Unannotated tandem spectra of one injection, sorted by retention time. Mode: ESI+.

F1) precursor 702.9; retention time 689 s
| m/z | rel. int. |
|---|---|
| 702.9 | 10 |
| 699.5 | 10 |
| 634.9 | 9 |
| 566.9 | 35 |
| 498.9 | 23 |
| 432.9 | 10 |
| 430.9 | 100 |
| 404.1 | 8 |
| 401.2 | 24 |
| 362.9 | 39 |
| 361.1 | 16 |
| 345.2 | 16 |
| 290.1 | 12 |
| 289.1 | 19 |
| 228.0 | 10 |
| 227.0 | 67 |
| 159.0 | 42 |
| 147.1 | 20 |

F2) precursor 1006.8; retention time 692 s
| m/z | rel. int. |
|---|---|
| 960.3 | 10 |
| 929.8 | 10 |
| 838.8 | 16 |
| 804.8 | 10 |
| 770.8 | 14 |
| 702.9 | 27 |
| 659.9 | 11 |
| 636.9 | 11 |
| 566.9 | 14 |
| 438.2 | 11 |
| 430.9 | 19 |
| 364.9 | 10 |
| 362.9 | 30 |
| 357.1 | 10 |
| 295.1 | 12 |
| 235.1 | 11 |
| 227.0 | 100 |
| 159.0 | 13 |

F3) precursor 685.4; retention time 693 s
| m/z | rel. int. |
|---|---|
| 685.7 | 2 |
| 685.4 | 100 |
| 685.4 | 1 |
| 683.6 | 1 |
| 683.4 | 1 |
| 683.4 | 1 |
| 682.4 | 1 |
| 681.4 | 1 |
| 619.5 | 1 |
| 618.1 | 1 |
| 492.9 | 1 |
| 447.9 | 1 |
| 316.2 | 1 |
| 309.1 | 1 |
| 305.1 | 1 |
| 228.0 | 1 |
| 227.0 | 5 |
| 159.0 | 2 |

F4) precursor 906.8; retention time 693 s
| m/z | rel. int. |
|---|---|
| 872.9 | 8 |
| 830.8 | 7 |
| 770.8 | 13 |
| 703.9 | 8 |
| 703.0 | 8 |
| 702.9 | 10 |
| 634.9 | 14 |
| 566.9 | 17 |
| 498.9 | 16 |
| 432.9 | 7 |
| 430.9 | 10 |
| 388.9 | 7 |
| 362.9 | 21 |
| 294.9 | 10 |
| 270.0 | 8 |
| 227.0 | 100 |
| 201.0 | 8 |
| 159.0 | 10 |

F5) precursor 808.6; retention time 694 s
| m/z | rel. int. |
|---|---|
| 688.9 | 6 |
| 536.3 | 8 |
| 430.9 | 7 |
| 362.9 | 6 |
| 360.2 | 6 |
| 269.0 | 6 |
| 242.9 | 7 |
| 228.7 | 5 |
| 227.0 | 39 |
| 216.9 | 7 |
| 159.0 | 6 |
| 148.1 | 7 |
| 147.1 | 9 |
| 146.2 | 6 |
| 146.1 | 100 |
| 145.1 | 6 |
| 101.1 | 6 |
| 70.6 | 9 |

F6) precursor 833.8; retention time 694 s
| m/z | rel. int. |
|---|---|
| 830.8 | 9 |
| 770.9 | 13 |
| 685.5 | 8 |
| 566.9 | 8 |
| 527.9 | 9 |
| 498.9 | 13 |
| 462.8 | 8 |
| 430.9 | 21 |
| 362.9 | 41 |
| 336.8 | 8 |
| 294.9 | 16 |
| 266.1 | 8 |
| 228.0 | 9 |
| 227.0 | 100 |
| 175.1 | 9 |
| 171.1 | 8 |
| 159.0 | 14 |
| 135.1 | 9 |

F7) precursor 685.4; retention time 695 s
| m/z | rel. int. |
|---|---|
| 685.6 | 1 |
| 685.4 | 100 |
| 685.3 | 1 |
| 227.0 | 1 |

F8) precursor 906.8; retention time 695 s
| m/z | rel. int. |
|---|---|
| 880.8 | 8 |
| 814.8 | 9 |
| 770.9 | 9 |
| 704.9 | 12 |
| 703.9 | 8 |
| 702.9 | 28 |
| 634.9 | 34 |
| 566.9 | 13 |
| 565.4 | 8 |
| 498.9 | 15 |
| 430.9 | 22 |
| 362.9 | 21 |
| 311.3 | 7 |
| 301.2 | 9 |
| 227.0 | 100 |
| 190.2 | 8 |
| 162.0 | 7 |
| 159.0 | 15 |

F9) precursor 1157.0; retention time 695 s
| m/z | rel. int. |
|---|---|
| 1157.0 | 10 |
| 1157.0 | 23 |
| 1085.8 | 9 |
| 1039.9 | 8 |
| 1008.8 | 9 |
| 996.8 | 8 |
| 770.9 | 8 |
| 687.5 | 9 |
| 685.4 | 11 |
| 499.9 | 10 |
| 498.9 | 10 |
| 496.6 | 17 |
| 495.6 | 30 |
| 494.6 | 100 |
| 437.2 | 8 |
| 430.9 | 8 |
| 329.2 | 8 |
| 227.0 | 29 |

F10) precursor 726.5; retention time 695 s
| m/z | rel. int. |
|---|---|
| 688.5 | 2 |
| 687.4 | 12 |
| 686.4 | 40 |
| 685.4 | 100 |
| 227.0 | 1 |

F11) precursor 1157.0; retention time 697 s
| m/z | rel. int. |
|---|---|
| 1157.0 | 18 |
| 838.8 | 11 |
| 634.9 | 8 |
| 542.0 | 7 |
| 501.5 | 9 |
| 498.9 | 12 |
| 496.6 | 16 |
| 495.6 | 48 |
| 494.6 | 100 |
| 493.3 | 9 |
| 492.8 | 6 |
| 483.2 | 7 |
| 430.9 | 9 |
| 364.7 | 7 |
| 362.9 | 10 |
| 254.3 | 7 |
| 227.0 | 16 |
| 121.4 | 8 |

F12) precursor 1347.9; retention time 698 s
| m/z | rel. int. |
|---|---|
| 1347.9 | 11 |
| 1194.7 | 3 |
| 838.9 | 4 |
| 688.4 | 6 |
| 687.4 | 25 |
| 686.4 | 54 |
| 685.8 | 3 |
| 685.4 | 100 |
| 670.3 | 4 |
| 584.3 | 3 |
| 465.2 | 3 |
| 437.2 | 3 |
| 430.9 | 5 |
| 422.7 | 3 |
| 393.3 | 4 |
| 294.9 | 3 |
| 226.9 | 5 |
| 159.0 | 5 |

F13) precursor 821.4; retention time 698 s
| m/z | rel. int. |
|---|---|
| 688.5 | 8 |
| 687.5 | 13 |
| 686.4 | 51 |
| 685.4 | 100 |
| 671.7 | 10 |
| 651.9 | 9 |
| 540.9 | 9 |
| 362.9 | 10 |
| 341.0 | 8 |
| 255.2 | 11 |
| 227.0 | 10 |
| 227.0 | 48 |
| 164.1 | 9 |
| 163.1 | 9 |
| 162.1 | 14 |
| 161.1 | 20 |
| 160.0 | 12 |
| 157.1 | 8 |

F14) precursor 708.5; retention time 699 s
| m/z | rel. int. |
|---|---|
| 708.5 | 96 |
| 705.4 | 11 |
| 687.5 | 9 |
| 665.5 | 18 |
| 664.5 | 44 |
| 663.5 | 100 |
| 608.4 | 13 |
| 607.4 | 17 |
| 552.3 | 15 |
| 551.3 | 35 |
| 497.3 | 13 |
| 496.3 | 46 |
| 495.3 | 82 |
| 440.2 | 22 |
| 439.2 | 50 |
| 362.9 | 11 |
| 346.2 | 10 |
| 227.0 | 9 |

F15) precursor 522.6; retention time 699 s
| m/z | rel. int. |
|---|---|
| 522.6 | 100 |
| 520.6 | 5 |
| 519.8 | 4 |
| 519.5 | 3 |
| 519.3 | 5 |
| 456.8 | 3 |
| 427.1 | 5 |
| 388.9 | 3 |
| 352.6 | 3 |
| 321.9 | 4 |
| 320.9 | 8 |
| 320.1 | 4 |
| 318.9 | 4 |
| 282.3 | 4 |
| 254.3 | 3 |
| 226.9 | 10 |
| 216.9 | 4 |
| 184.9 | 7 |

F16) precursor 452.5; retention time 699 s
| m/z | rel. int. |
|---|---|
| 452.5 | 100 |
| 450.5 | 6 |
| 450.3 | 8 |
| 450.2 | 8 |
| 385.5 | 6 |
| 382.3 | 15 |
| 381.3 | 10 |
| 337.8 | 6 |
| 318.9 | 7 |
| 316.2 | 6 |
| 306.5 | 7 |
| 256.3 | 9 |
| 228.3 | 6 |
| 227.0 | 8 |
| 226.2 | 6 |
| 216.9 | 6 |

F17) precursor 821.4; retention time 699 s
| m/z | rel. int. |
|---|---|
| 821.2 | 7 |
| 773.8 | 8 |
| 687.4 | 18 |
| 686.4 | 48 |
| 685.4 | 100 |
| 609.8 | 8 |
| 442.4 | 6 |
| 430.9 | 14 |
| 363.9 | 7 |
| 362.9 | 6 |
| 360.6 | 8 |
| 295.0 | 7 |
| 226.9 | 22 |
| 164.1 | 9 |
| 162.1 | 7 |
| 161.1 | 7 |
| 159.0 | 15 |
| 157.1 | 8 |

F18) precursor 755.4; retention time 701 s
| m/z | rel. int. |
|---|---|
| 755.4 | 6 |
| 753.4 | 5 |
| 714.4 | 5 |
| 713.4 | 22 |
| 712.4 | 69 |
| 711.4 | 100 |
| 710.4 | 51 |
| 709.4 | 6 |
| 695.3 | 11 |
| 688.5 | 9 |
| 687.4 | 8 |
| 686.4 | 53 |
| 685.4 | 91 |
| 656.3 | 8 |
| 632.4 | 6 |
| 431.9 | 7 |
| 430.9 | 8 |
| 227.0 | 13 |

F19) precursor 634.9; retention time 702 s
| m/z | rel. int. |
|---|---|
| 634.9 | 12 |
| 634.7 | 6 |
| 631.4 | 9 |
| 593.5 | 6 |
| 572.5 | 6 |
| 566.9 | 15 |
| 548.3 | 7 |
| 498.9 | 18 |
| 457.3 | 6 |
| 432.9 | 7 |
| 431.9 | 15 |
| 430.9 | 82 |
| 362.9 | 93 |
| 228.0 | 8 |
| 227.0 | 100 |
| 212.3 | 7 |
| 159.0 | 34 |
| 89.0 | 7 |

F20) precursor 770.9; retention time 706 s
| m/z | rel. int. |
|---|---|
| 770.9 | 7 |
| 703.9 | 7 |
| 635.9 | 8 |
| 634.9 | 31 |
| 566.9 | 26 |
| 499.9 | 9 |
| 498.9 | 73 |
| 473.1 | 9 |
| 431.9 | 15 |
| 430.9 | 56 |
| 362.9 | 38 |
| 345.2 | 7 |
| 294.9 | 7 |
| 244.0 | 9 |
| 226.9 | 100 |
| 174.9 | 7 |
| 159.0 | 30 |
| 108.1 | 21 |

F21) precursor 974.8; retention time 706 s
| m/z | rel. int. |
|---|---|
| 912.2 | 9 |
| 844.9 | 9 |
| 839.9 | 9 |
| 838.8 | 26 |
| 770.8 | 27 |
| 702.9 | 21 |
| 634.9 | 12 |
| 566.9 | 15 |
| 498.9 | 14 |
| 430.9 | 15 |
| 362.9 | 38 |
| 321.7 | 9 |
| 315.1 | 9 |
| 302.2 | 11 |
| 229.0 | 11 |
| 227.0 | 100 |
| 189.0 | 10 |
| 159.0 | 14 |

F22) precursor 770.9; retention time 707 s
| m/z | rel. int. |
|---|---|
| 770.8 | 9 |
| 702.9 | 14 |
| 634.9 | 9 |
| 567.9 | 10 |
| 566.9 | 27 |
| 500.9 | 7 |
| 499.9 | 11 |
| 498.9 | 42 |
| 473.1 | 6 |
| 430.9 | 31 |
| 417.0 | 7 |
| 363.9 | 6 |
| 362.9 | 31 |
| 228.0 | 8 |
| 227.0 | 100 |
| 159.0 | 31 |
| 109.1 | 9 |
| 108.1 | 19 |

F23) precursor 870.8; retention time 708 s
| m/z | rel. int. |
|---|---|
| 868.5 | 12 |
| 867.5 | 10 |
| 833.4 | 10 |
| 770.9 | 16 |
| 702.9 | 10 |
| 566.9 | 29 |
| 498.9 | 14 |
| 430.9 | 26 |
| 384.3 | 10 |
| 362.9 | 14 |
| 320.2 | 10 |
| 295.0 | 10 |
| 294.9 | 10 |
| 238.0 | 10 |
| 229.0 | 13 |
| 228.0 | 10 |
| 227.0 | 100 |
| 159.0 | 24 |

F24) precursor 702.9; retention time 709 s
| m/z | rel. int. |
|---|---|
| 702.9 | 9 |
| 634.9 | 20 |
| 568.9 | 5 |
| 566.9 | 30 |
| 498.9 | 32 |
| 432.9 | 10 |
| 431.9 | 14 |
| 431.0 | 5 |
| 430.9 | 100 |
| 362.9 | 42 |
| 345.2 | 6 |
| 294.9 | 5 |
| 289.1 | 5 |
| 227.0 | 93 |
| 161.0 | 5 |
| 159.0 | 25 |
| 157.0 | 7 |
| 147.1 | 7 |

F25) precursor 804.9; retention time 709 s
| m/z | rel. int. |
|---|---|
| 804.6 | 5 |
| 800.7 | 7 |
| 634.9 | 12 |
| 587.9 | 7 |
| 566.9 | 6 |
| 498.9 | 21 |
| 430.9 | 17 |
| 427.3 | 6 |
| 362.9 | 8 |
| 301.2 | 5 |
| 242.9 | 8 |
| 227.0 | 42 |
| 201.0 | 5 |
| 159.0 | 5 |
| 147.1 | 9 |
| 146.2 | 5 |
| 146.1 | 100 |
| 72.6 | 5 |

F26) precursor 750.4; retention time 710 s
| m/z | rel. int. |
|---|---|
| 750.5 | 2 |
| 750.4 | 5 |
| 747.9 | 3 |
| 746.8 | 3 |
| 713.4 | 7 |
| 712.4 | 16 |
| 711.4 | 45 |
| 710.4 | 39 |
| 709.4 | 100 |
| 695.3 | 3 |
| 694.4 | 2 |
| 693.3 | 3 |
| 686.4 | 2 |
| 685.4 | 7 |
| 430.9 | 3 |
| 362.9 | 3 |
| 226.9 | 4 |
| 159.0 | 3 |

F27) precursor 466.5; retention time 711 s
| m/z | rel. int. |
|---|---|
| 466.5 | 100 |
| 466.3 | 7 |
| 464.5 | 5 |
| 464.5 | 6 |
| 430.9 | 6 |
| 422.3 | 8 |
| 397.0 | 6 |
| 363.9 | 7 |
| 350.8 | 8 |
| 288.0 | 7 |
| 252.9 | 9 |
| 242.3 | 6 |
| 228.0 | 7 |
| 227.0 | 19 |
| 159.0 | 13 |

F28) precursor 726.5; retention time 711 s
| m/z | rel. int. |
|---|---|
| 688.4 | 2 |
| 687.4 | 12 |
| 686.4 | 42 |
| 685.4 | 100 |
| 227.0 | 1 |

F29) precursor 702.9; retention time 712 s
| m/z | rel. int. |
|---|---|
| 568.9 | 6 |
| 566.9 | 20 |
| 498.9 | 16 |
| 432.9 | 6 |
| 431.9 | 16 |
| 430.9 | 100 |
| 362.9 | 19 |
| 348.1 | 9 |
| 345.2 | 11 |
| 340.2 | 7 |
| 294.9 | 19 |
| 289.1 | 11 |
| 229.0 | 7 |
| 228.0 | 6 |
| 227.0 | 82 |
| 159.0 | 30 |
| 147.1 | 7 |
| 132.1 | 6 |

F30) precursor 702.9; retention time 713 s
| m/z | rel. int. |
|---|---|
| 702.9 | 11 |
| 634.9 | 11 |
| 566.9 | 30 |
| 501.9 | 11 |
| 498.9 | 20 |
| 441.1 | 8 |
| 432.0 | 10 |
| 431.9 | 11 |
| 431.2 | 8 |
| 430.9 | 70 |
| 362.9 | 55 |
| 345.2 | 21 |
| 289.1 | 14 |
| 227.0 | 100 |
| 160.0 | 9 |
| 159.0 | 51 |
| 147.1 | 19 |
| 54.7 | 8 |

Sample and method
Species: Cyanobacteria
MS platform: maXis
Preparation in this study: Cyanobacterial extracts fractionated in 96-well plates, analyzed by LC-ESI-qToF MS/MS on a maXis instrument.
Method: LC-ESI-qToF MS/MS, maXis
Study: Cyanobacteria
